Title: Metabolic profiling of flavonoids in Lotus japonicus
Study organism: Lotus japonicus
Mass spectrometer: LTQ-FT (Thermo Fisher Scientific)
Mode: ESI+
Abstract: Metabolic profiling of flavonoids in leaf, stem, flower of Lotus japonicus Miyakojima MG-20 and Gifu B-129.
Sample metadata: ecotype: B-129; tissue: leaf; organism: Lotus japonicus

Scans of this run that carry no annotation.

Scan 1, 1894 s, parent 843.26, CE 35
peak_list = [(221.44,850),(281.56,731),(331.87,754),(432.26,835),(495.90,737),(508.39,999),(584.03,908),(634.28,963),(679.98,743),(716.77,716)]

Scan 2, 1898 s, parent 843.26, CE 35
peak_list = [(223.53,934),(243.76,638),(262.29,736),(433.80,685),(462.42,601),(492.86,656),(499.64,999),(521.07,713),(653.30,596),(659.67,913)]

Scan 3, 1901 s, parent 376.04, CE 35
peak_list = [(154.00,40),(308.00,189),(308.00,999),(357.12,38)]

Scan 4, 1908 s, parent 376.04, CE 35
peak_list = [(154.00,46),(308.00,171),(308.00,999),(357.12,43)]

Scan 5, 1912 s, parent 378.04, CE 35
peak_list = [(103.33,26),(154.00,62),(154.50,34),(155.00,138),(308.00,361),(309.00,187),(310.00,999)]

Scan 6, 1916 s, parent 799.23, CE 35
peak_list = [(278.12,999),(379.30,823),(407.68,866),(640.73,720),(645.55,919),(651.67,714),(667.16,884),(680.00,851),(771.84,948),(780.61,675)]

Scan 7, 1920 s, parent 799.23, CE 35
peak_list = [(218.62,999),(228.96,855),(282.15,865),(290.79,877),(318.10,848),(333.98,961),(489.35,871),(590.76,937),(705.42,897),(767.71,919)]

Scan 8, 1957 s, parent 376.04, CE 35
peak_list = [(154.00,49),(308.00,194),(308.00,999)]

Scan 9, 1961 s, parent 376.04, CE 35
peak_list = [(154.00,42),(308.00,192),(308.00,999)]

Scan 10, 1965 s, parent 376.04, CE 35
peak_list = [(154.00,46),(308.00,191),(308.00,999)]

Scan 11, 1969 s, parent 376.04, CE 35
peak_list = [(154.00,36),(308.00,183),(308.00,999)]

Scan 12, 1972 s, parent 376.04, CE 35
peak_list = [(154.00,40),(223.53,20),(308.00,172),(308.00,999)]

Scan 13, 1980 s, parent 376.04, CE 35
peak_list = [(154.00,37),(308.00,172),(308.00,999)]

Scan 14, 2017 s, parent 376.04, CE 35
peak_list = [(154.00,38),(308.00,178),(308.00,999)]

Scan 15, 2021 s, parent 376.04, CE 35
peak_list = [(154.00,40),(308.00,179),(308.00,999)]

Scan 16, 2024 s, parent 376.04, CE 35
peak_list = [(154.00,53),(308.00,198),(308.00,999)]

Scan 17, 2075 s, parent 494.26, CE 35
peak_list = [(126.94,280),(249.77,339),(304.13,329),(350.93,306),(360.38,370),(397.57,345),(416.29,280),(459.22,999),(472.46,330),(481.39,323)]

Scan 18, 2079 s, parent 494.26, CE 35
peak_list = [(190.93,356),(247.55,404),(260.91,458),(297.63,409),(308.59,333),(344.55,414),(355.95,402),(423.77,415),(459.22,999),(459.23,352)]

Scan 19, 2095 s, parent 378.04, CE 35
peak_list = [(103.33,20),(155.00,94),(310.00,999)]

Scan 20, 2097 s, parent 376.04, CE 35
peak_list = [(154.00,45),(308.00,197),(308.00,999)]

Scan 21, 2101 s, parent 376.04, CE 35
peak_list = [(154.00,44),(308.00,194),(308.00,999)]

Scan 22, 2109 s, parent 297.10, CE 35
peak_list = [(73.52,39),(139.54,73),(147.04,454),(165.05,53),(279.08,232),(279.09,999)]

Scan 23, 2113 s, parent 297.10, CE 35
peak_list = [(72.24,20),(73.52,37),(139.54,79),(147.04,526),(165.05,58),(223.52,22),(279.08,231),(279.09,999)]

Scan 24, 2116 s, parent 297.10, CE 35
peak_list = [(73.52,34),(79.04,21),(79.38,21),(82.23,21),(122.68,21),(139.54,72),(147.04,581),(165.05,54),(279.08,227),(279.09,999)]

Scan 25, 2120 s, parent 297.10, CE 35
peak_list = [(98.16,21),(105.54,22),(109.01,20),(139.54,60),(141.27,21),(147.04,437),(165.05,49),(186.62,21),(279.08,219),(279.09,999)]

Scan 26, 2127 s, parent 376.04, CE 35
peak_list = [(154.00,38),(308.00,191),(308.00,999)]

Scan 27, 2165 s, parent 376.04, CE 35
peak_list = [(154.00,45),(308.00,195),(308.00,999)]

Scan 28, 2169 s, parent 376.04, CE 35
peak_list = [(154.00,34),(246.96,21),(308.00,170),(308.00,999)]

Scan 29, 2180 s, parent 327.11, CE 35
peak_list = [(88.53,203),(177.05,999),(309.10,110)]

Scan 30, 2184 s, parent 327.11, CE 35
peak_list = [(88.53,153),(177.05,999),(251.00,20),(269.15,42),(309.10,107)]

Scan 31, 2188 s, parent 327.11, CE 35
peak_list = [(88.53,183),(177.05,999),(309.10,107)]

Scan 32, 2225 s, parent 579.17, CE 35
peak_list = [(216.55,54),(216.56,136),(287.06,26),(433.11,999)]

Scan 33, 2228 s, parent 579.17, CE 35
peak_list = [(216.55,57),(216.56,136),(287.06,27),(433.11,999)]

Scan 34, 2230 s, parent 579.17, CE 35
peak_list = [(216.55,57),(216.56,134),(287.06,26),(433.11,999)]

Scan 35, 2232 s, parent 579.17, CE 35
peak_list = [(216.56,138),(287.06,31),(433.11,999)]

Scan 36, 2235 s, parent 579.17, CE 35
peak_list = [(216.55,63),(216.56,140),(287.06,33),(433.11,999)]

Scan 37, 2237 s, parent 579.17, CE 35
peak_list = [(216.56,129),(287.06,23),(433.11,999)]

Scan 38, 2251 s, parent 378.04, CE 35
peak_list = [(103.33,20),(155.00,97),(310.00,999)]

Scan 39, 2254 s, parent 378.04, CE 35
peak_list = [(103.33,20),(155.00,96),(310.00,999)]

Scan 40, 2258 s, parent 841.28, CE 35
peak_list = [(291.58,829),(328.03,913),(445.66,861),(537.37,999),(588.60,925),(588.74,837),(607.88,829),(608.10,937),(655.19,879),(719.69,745)]

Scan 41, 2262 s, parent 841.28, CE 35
peak_list = [(247.65,65),(272.04,65),(350.99,64),(410.09,74),(433.11,196),(433.11,999),(449.11,79),(595.17,77),(695.20,96),(695.22,590)]

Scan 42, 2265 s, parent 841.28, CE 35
peak_list = [(247.17,73),(328.14,83),(347.61,96),(433.11,149),(433.11,999),(628.12,87),(695.20,111),(695.22,750),(703.22,115),(823.27,83)]

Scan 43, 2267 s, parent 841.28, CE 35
peak_list = [(347.61,60),(433.11,166),(433.11,999),(449.11,96),(482.60,80),(488.40,83),(531.41,70),(552.14,65),(695.20,115),(695.22,668)]

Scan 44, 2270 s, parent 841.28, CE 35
peak_list = [(262.81,108),(433.11,172),(433.11,999),(559.15,104),(641.99,96),(649.13,102),(695.20,187),(695.22,745),(779.93,93),(823.27,143)]

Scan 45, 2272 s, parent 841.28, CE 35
peak_list = [(307.34,59),(433.11,176),(433.11,999),(449.11,96),(513.72,57),(559.14,61),(577.15,66),(695.20,97),(695.22,538),(695.23,74)]

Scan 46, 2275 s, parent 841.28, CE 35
peak_list = [(300.78,137),(313.66,144),(392.10,125),(411.52,139),(433.11,146),(433.11,999),(677.20,127),(695.20,141),(695.22,779),(823.27,169)]

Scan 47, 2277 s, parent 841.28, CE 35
peak_list = [(223.52,821),(263.33,531),(375.75,552),(394.34,627),(433.11,999),(454.24,536),(688.85,542),(695.22,572),(713.60,554),(787.23,541)]

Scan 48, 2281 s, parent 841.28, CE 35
peak_list = [(229.36,802),(240.93,819),(265.90,741),(310.59,750),(339.72,845),(451.27,716),(455.17,982),(537.77,797),(790.62,999),(817.79,716)]

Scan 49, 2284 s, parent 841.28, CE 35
peak_list = [(287.06,911),(367.78,743),(392.75,744),(452.00,689),(480.94,999),(497.49,739),(606.63,719),(641.60,941),(790.69,735),(834.76,703)]

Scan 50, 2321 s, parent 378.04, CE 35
peak_list = [(103.33,20),(155.00,96),(310.00,999)]

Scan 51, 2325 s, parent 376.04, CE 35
peak_list = [(154.00,43),(308.00,172),(308.00,999)]

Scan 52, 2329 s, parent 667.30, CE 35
peak_list = [(255.11,64),(317.64,80),(452.22,176),(478.20,131),(496.21,78),(510.22,228),(510.22,739),(617.26,88),(635.26,232),(635.27,999)]

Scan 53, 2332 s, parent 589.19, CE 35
peak_list = [(163.98,43),(311.13,167),(323.13,126),(401.14,51),(505.15,94),(523.16,146),(541.17,271),(545.06,43),(559.17,157),(559.18,999)]

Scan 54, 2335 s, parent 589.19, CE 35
peak_list = [(191.16,54),(279.59,51),(311.13,177),(323.13,202),(505.15,71),(523.16,173),(529.16,49),(541.17,246),(559.17,148),(559.18,999)]

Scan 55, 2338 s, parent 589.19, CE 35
peak_list = [(311.13,187),(312.76,69),(323.13,178),(328.95,70),(419.15,83),(523.16,199),(531.05,80),(541.17,206),(559.17,203),(559.18,999)]

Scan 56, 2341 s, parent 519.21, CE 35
peak_list = [(148.91,127),(183.93,108),(187.78,112),(201.21,118),(326.17,114),(343.18,175),(403.36,129),(483.19,193),(501.19,162),(501.20,999)]

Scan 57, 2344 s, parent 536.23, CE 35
peak_list = [(163.23,58),(186.09,60),(361.41,60),(390.20,58),(399.92,70),(407.22,64),(407.22,410),(501.20,999),(519.20,145),(519.21,936)]

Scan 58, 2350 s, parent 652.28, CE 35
peak_list = [(389.07,342),(407.08,110),(407.08,429),(425.09,160),(425.09,716),(441.21,119),(441.21,383),(459.22,245),(459.22,999),(635.25,347)]

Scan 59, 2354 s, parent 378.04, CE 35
peak_list = [(103.33,21),(155.00,103),(309.00,31),(310.00,999)]

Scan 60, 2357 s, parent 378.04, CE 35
peak_list = [(103.33,20),(155.00,94),(310.00,999)]

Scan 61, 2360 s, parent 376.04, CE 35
peak_list = [(154.00,51),(308.00,199),(308.00,999)]

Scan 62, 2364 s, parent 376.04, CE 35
peak_list = [(154.00,50),(308.00,182),(308.00,999)]

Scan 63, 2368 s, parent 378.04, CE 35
peak_list = [(103.33,20),(155.00,93),(310.00,999)]

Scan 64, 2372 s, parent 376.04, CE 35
peak_list = [(154.00,47),(308.00,197),(308.00,999)]

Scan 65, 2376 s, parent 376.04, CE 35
peak_list = [(154.00,41),(308.00,180),(308.00,999)]

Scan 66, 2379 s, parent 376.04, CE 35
peak_list = [(154.00,41),(308.00,182),(308.00,999)]

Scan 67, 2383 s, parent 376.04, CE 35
peak_list = [(154.00,40),(308.00,179),(308.00,999)]

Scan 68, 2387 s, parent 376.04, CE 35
peak_list = [(154.00,47),(308.00,193),(308.00,999)]

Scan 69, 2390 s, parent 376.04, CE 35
peak_list = [(154.00,42),(308.00,181),(308.00,999)]

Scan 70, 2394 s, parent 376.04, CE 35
peak_list = [(154.00,45),(308.00,194),(308.00,999)]

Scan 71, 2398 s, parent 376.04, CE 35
peak_list = [(154.00,53),(308.00,194),(308.00,999)]

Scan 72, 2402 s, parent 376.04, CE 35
peak_list = [(154.00,51),(308.00,205),(308.00,999)]

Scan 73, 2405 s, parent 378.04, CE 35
peak_list = [(102.67,36),(103.00,23),(103.33,37),(154.00,175),(154.50,115),(155.00,174),(308.00,926),(309.00,582),(310.00,999)]

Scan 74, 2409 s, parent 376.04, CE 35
peak_list = [(154.00,48),(308.00,205),(308.00,999)]

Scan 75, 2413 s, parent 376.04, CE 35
peak_list = [(154.00,45),(308.00,204),(308.00,999)]

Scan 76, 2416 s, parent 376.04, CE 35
peak_list = [(154.00,42),(308.00,185),(308.00,999)]

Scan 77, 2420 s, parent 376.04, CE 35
peak_list = [(154.00,40),(308.00,183),(308.00,999)]

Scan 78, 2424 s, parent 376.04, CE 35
peak_list = [(154.00,46),(308.00,183),(308.00,999)]

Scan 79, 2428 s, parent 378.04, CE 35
peak_list = [(103.33,20),(155.00,94),(310.00,999)]

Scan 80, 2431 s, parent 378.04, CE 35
peak_list = [(103.33,20),(155.00,94),(310.00,999)]

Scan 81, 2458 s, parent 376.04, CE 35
peak_list = [(154.00,46),(308.00,192),(308.00,999)]

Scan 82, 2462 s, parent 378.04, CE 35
peak_list = [(103.33,20),(155.00,95),(309.00,38),(310.00,999)]

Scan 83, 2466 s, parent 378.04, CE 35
peak_list = [(103.33,20),(155.00,93),(310.00,999)]

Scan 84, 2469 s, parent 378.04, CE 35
peak_list = [(103.33,20),(155.00,93),(310.00,999)]

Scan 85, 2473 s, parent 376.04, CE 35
peak_list = [(154.00,46),(308.00,190),(308.00,999)]

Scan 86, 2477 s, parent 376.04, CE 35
peak_list = [(154.00,39),(308.00,188),(308.00,999)]

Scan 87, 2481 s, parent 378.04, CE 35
peak_list = [(103.33,20),(155.00,93),(310.00,999)]

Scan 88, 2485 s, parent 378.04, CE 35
peak_list = [(103.33,20),(155.00,93),(309.00,22),(310.00,999)]

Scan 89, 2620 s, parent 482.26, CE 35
peak_list = [(134.41,190),(160.21,168),(197.95,178),(234.51,180),(401.82,187),(411.80,174),(420.85,164),(437.21,999),(438.48,156),(475.50,199)]

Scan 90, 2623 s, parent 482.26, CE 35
peak_list = [(135.39,155),(148.62,146),(223.50,178),(228.73,145),(267.15,158),(375.62,149),(432.57,148),(437.21,999),(438.22,326),(474.54,162)]

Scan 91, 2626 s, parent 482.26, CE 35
peak_list = [(144.54,115),(194.69,133),(274.20,127),(275.98,117),(431.12,132),(437.21,135),(437.21,999),(439.96,244),(463.19,172),(476.79,129)]

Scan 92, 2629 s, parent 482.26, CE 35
peak_list = [(175.81,177),(203.07,172),(312.42,171),(355.95,184),(392.41,160),(437.22,999),(438.22,177),(439.96,283),(450.42,164),(463.19,520)]

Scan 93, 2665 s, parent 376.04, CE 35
peak_list = [(154.00,43),(308.00,186),(308.00,999)]

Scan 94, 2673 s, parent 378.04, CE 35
peak_list = [(155.00,99),(309.00,33),(310.00,999)]

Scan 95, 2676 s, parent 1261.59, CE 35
peak_list = [(345.27,325),(597.38,348),(773.41,388),(776.46,474),(791.42,569),(807.90,286),(830.29,332),(953.48,999),(1102.79,278),(1115.53,775)]

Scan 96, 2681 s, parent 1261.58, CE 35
peak_list = [(615.39,421),(755.40,310),(771.45,336),(773.41,477),(775.46,639),(776.46,900),(791.42,611),(856.19,316),(953.47,611),(1115.53,999)]

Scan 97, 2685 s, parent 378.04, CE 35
peak_list = [(103.33,20),(155.00,94),(310.00,999)]

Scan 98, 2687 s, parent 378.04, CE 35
peak_list = [(103.33,20),(155.00,93),(310.00,999)]

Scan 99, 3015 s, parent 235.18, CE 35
peak_list = [(52.10,10),(78.39,19),(91.12,8),(99.06,8),(117.59,82),(145.16,10),(151.15,8),(157.99,10),(235.18,244),(235.18,999)]

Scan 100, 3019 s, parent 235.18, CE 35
peak_list = [(52.10,14),(52.98,11),(62.38,12),(75.71,11),(117.59,53),(123.52,11),(169.98,10),(223.50,16),(235.18,203),(235.18,999)]

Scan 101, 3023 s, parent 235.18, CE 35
peak_list = [(52.10,27),(66.98,22),(71.83,21),(92.91,22),(117.59,49),(136.70,21),(145.93,21),(223.50,32),(235.18,223),(235.18,999)]

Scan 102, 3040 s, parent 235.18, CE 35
peak_list = [(84.50,35),(87.80,35),(125.29,36),(127.23,35),(127.95,35),(149.13,35),(157.11,37),(190.44,36),(235.18,999),(235.21,39)]

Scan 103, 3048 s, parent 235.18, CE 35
peak_list = [(72.24,999),(81.01,910),(93.54,924),(101.01,912),(117.63,943),(118.75,959),(125.64,929),(144.33,912),(167.59,988),(199.15,941)]

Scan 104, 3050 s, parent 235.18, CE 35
peak_list = [(52.10,999),(57.82,682),(83.72,686),(97.81,779),(109.49,764),(141.41,846),(143.79,764),(150.54,834),(154.56,687),(235.18,901)]

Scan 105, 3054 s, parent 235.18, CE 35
peak_list = [(52.10,941),(61.17,864),(74.35,899),(76.36,855),(81.72,944),(96.28,856),(103.90,848),(110.04,850),(136.28,999),(174.62,991)]

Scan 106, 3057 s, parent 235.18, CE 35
peak_list = [(60.97,120),(86.84,139),(92.54,117),(106.00,133),(117.48,123),(127.58,129),(145.18,121),(163.38,120),(192.49,118),(235.18,999)]

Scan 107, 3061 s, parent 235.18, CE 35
peak_list = [(66.27,463),(80.75,493),(106.23,485),(106.31,464),(109.03,564),(109.30,474),(126.03,471),(140.89,518),(162.50,463),(235.18,999)]

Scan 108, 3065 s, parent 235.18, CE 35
peak_list = [(52.10,18),(73.71,14),(78.39,19),(78.73,25),(117.59,91),(118.09,154),(196.70,14),(207.76,14),(235.18,302),(235.18,999)]

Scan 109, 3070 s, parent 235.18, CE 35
peak_list = [(52.10,18),(68.49,16),(69.50,15),(78.39,25),(117.59,130),(131.63,15),(141.11,16),(153.77,17),(235.18,368),(235.18,999)]

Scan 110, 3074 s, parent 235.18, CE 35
peak_list = [(51.92,42),(52.10,58),(88.88,44),(89.92,45),(102.69,41),(133.01,44),(139.64,47),(160.22,41),(180.22,49),(235.18,999)]

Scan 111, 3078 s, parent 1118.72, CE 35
peak_list = [(375.68,787),(379.49,831),(422.90,811),(460.82,711),(676.88,819),(769.94,817),(809.18,999),(932.07,979),(965.17,846),(1043.63,885)]

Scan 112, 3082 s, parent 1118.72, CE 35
peak_list = [(307.60,700),(308.96,687),(317.15,999),(381.92,745),(529.59,697),(587.26,857),(602.74,736),(670.95,786),(749.11,736),(800.16,824)]

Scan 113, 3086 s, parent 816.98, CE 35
peak_list = [(437.95,91),(437.96,512),(438.96,104),(439.96,999),(440.96,130),(441.95,253),(457.97,148),(531.98,140),(533.97,287),(619.06,138)]

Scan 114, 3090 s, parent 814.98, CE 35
peak_list = [(218.98,84),(437.95,174),(437.96,999),(438.96,164),(439.96,699),(455.97,101),(457.97,79),(531.98,208),(533.97,159),(617.06,89)]

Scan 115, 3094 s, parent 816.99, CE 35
peak_list = [(437.95,112),(437.96,619),(438.96,121),(439.96,999),(440.96,150),(441.96,338),(457.97,137),(531.98,203),(533.97,331),(619.06,178)]

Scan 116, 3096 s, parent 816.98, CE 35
peak_list = [(219.98,81),(437.95,94),(437.96,539),(439.96,999),(440.96,114),(441.96,219),(457.97,142),(531.98,138),(533.97,240),(619.06,127)]

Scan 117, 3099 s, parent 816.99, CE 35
peak_list = [(437.95,82),(437.96,450),(438.96,134),(439.96,999),(440.96,144),(441.95,299),(457.97,111),(531.98,102),(533.97,221),(619.06,107)]

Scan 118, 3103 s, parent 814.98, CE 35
peak_list = [(218.98,73),(437.95,181),(437.96,999),(438.96,137),(439.96,511),(455.97,123),(457.97,83),(531.98,113),(533.97,100),(617.07,113)]
